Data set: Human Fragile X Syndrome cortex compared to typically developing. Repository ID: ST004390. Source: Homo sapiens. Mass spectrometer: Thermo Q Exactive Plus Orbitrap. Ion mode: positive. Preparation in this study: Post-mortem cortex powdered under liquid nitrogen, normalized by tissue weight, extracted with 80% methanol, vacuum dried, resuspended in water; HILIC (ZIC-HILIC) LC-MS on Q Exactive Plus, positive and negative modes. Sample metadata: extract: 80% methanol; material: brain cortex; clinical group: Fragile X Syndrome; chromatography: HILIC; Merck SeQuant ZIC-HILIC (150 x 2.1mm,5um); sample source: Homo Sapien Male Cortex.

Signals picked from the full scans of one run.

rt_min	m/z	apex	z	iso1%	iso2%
14.89	163.075	4.7e4	-	-	-
14.92	161.980	5.0e4	-	-	-
14.92	169.086	4.1e4	-	-	-
14.92	105.074	4.0e4	-	-	-
14.92	124.044	3.2e4	-	-	-
14.94	181.031	3.9e4	-	-	-
14.97	884.523	5.6e4	-	-	-
14.97	212.106	5.4e4	-	-	-
14.97	288.196	4.6e4	-	-	-
14.99	212.164	4.8e4	-	-	-
14.99	155.982	4.6e4	-	-	-
14.99	272.185	3.4e4	-	-	-
15.02	988.584	6.2e4	-	-	-
15.02	172.097	4.2e4	-	-	-
15.02	313.176	3.9e4	-	-	-
15.02	365.207	3.7e4	-	-	-
15.02	166.046	3.4e4	-	-	-
15.04	275.208	1.5e5	-	-	-
15.04	115.054	4.0e4	-	-	-
15.04	140.004	3.8e4	-	-	-
15.07	183.102	4.2e4	-	-	-
15.09	180.138	4.1e4	-	-	-
15.09	255.232	4.0e4	-	-	-
15.09	172.146	3.9e4	-	-	-
15.09	92.058	3.7e4	-	-	-
15.14	319.234	7.8e4	-	-	-
15.14	169.097	3.9e4	-	-	-
15.16	988.702	6.4e4	-	-	-
15.16	154.948	4.0e4	-	-	-
15.16	134.118	3.8e4	-	-	-
15.19	216.158	6.6e4	-	-	-
15.19	127.123	5.8e4	-	-	-
15.19	222.112	5.5e4	-	-	-
15.19	121.966	5.4e4	-	-	-
15.19	389.345	4.3e4	-	-	-
15.19	374.903	4.1e4	-	-	-
15.19	156.050	4.0e4	-	-	-
15.19	167.154	3.5e4	-	-	-
15.21	129.048	4.5e4	-	-	-
15.21	271.227	4.4e4	-	-	-
15.24	139.075	5.6e4	-	-	-
15.24	193.095	3.8e4	-	-	-
15.26	79.022	4.6e4	-	-	-
15.26	126.092	3.8e4	-	-	-
15.26	140.011	3.7e4	-	-	-
15.26	138.091	3.4e4	-	-	-
15.28	112.076	4.1e4	-	-	-
15.31	118.091	5.1e4	-	-	-
15.31	212.105	4.7e4	-	-	-
15.31	251.070	4.1e4	-	-	-
15.31	105.074	3.6e4	-	-	-
15.31	325.143	3.6e4	-	-	-
15.33	933.831	7.1e4	-	-	-
15.33	933.718	5.9e4	-	-	-
15.33	158.118	3.6e4	-	-	-
15.36	115.054	4.4e4	-	-	-
15.36	288.196	3.9e4	-	-	-
15.38	223.096	3.9e4	-	-	-
15.38	260.194	3.2e4	-	-	-
15.41	143.154	5.0e4	-	-	-
15.41	109.076	4.7e4	-	-	-
15.41	153.091	4.0e4	-	-	-
15.43	420.331	3.7e4	-	-	-
15.46	111.117	4.2e4	-	-	-
15.53	251.070	3.6e4	-	-	-
15.55	297.242	4.3e4	-	-	-
15.55	150.058	4.0e4	-	-	-
15.58	272.185	3.9e4	-	-	-
15.58	226.180	3.2e4	-	-	-
15.58	182.009	3.1e4	-	-	-
15.60	133.086	3.6e4	-	-	-
15.63	118.091	5.9e4	-	-	-
15.63	212.106	5.8e4	-	-	-
15.63	140.004	3.8e4	-	-	-
15.72	839.749	3.7e4	-	-	-
15.72	202.922	3.4e4	-	-	-
15.75	126.055	3.6e4	-	-	-
15.77	776.029	3.8e4	-	-	-
15.77	288.955	3.7e4	-	-	-
15.82	933.607	8.3e4	-	-	-
15.82	155.982	4.7e4	-	-	-
15.85	98.060	3.4e4	-	-	-
15.87	272.185	4.4e4	-	-	-
15.87	155.107	4.3e4	-	-	-
15.87	160.170	4.1e4	-	-	-
15.87	203.052	3.8e4	-	-	-
15.87	311.945	3.7e4	-	-	-
15.87	169.086	3.6e4	-	-	-
15.87	154.948	3.6e4	-	-	-
15.92	212.087	5.6e4	-	-	-
15.92	288.196	3.8e4	-	-	-
15.97	133.086	5.1e4	-	-	-
15.97	89.108	4.8e4	-	-	-
15.97	192.138	4.1e4	-	-	-
15.99	933.831	5.6e4	-	-	-
15.99	166.123	3.3e4	-	-	-
16.02	158.118	4.8e4	-	-	-
16.04	216.157	8.2e4	-	-	-
16.04	137.107	5.4e4	-	-	-
16.04	213.138	4.8e4	-	-	-
16.04	183.102	3.9e4	-	-	-
16.06	169.097	4.2e4	-	-	-
16.06	173.081	2.9e4	-	-	-
16.11	136.112	3.4e4	-	-	-
16.14	198.185	4.3e4	-	-	-
16.14	115.054	3.9e4	-	-	-
16.14	223.096	3.3e4	-	-	-
16.16	99.056	3.8e4	-	-	-
16.21	154.086	3.5e4	-	-	-
16.24	147.076	2.1e5	-	-	-
16.24	148.060	9.8e4	-	-	-
16.24	157.170	4.1e4	-	-	-
16.24	186.185	3.8e4	-	-	-
16.24	157.097	3.7e4	-	-	-
16.24	176.122	3.4e4	-	-	-
16.26	115.964	4.5e4	-	-	-
16.26	92.058	4.1e4	-	-	-
16.26	89.108	3.2e4	-	-	-
16.31	134.081	3.9e4	-	-	-
16.31	162.112	3.2e4	-	-	-
16.33	153.091	5.0e4	-	-	-
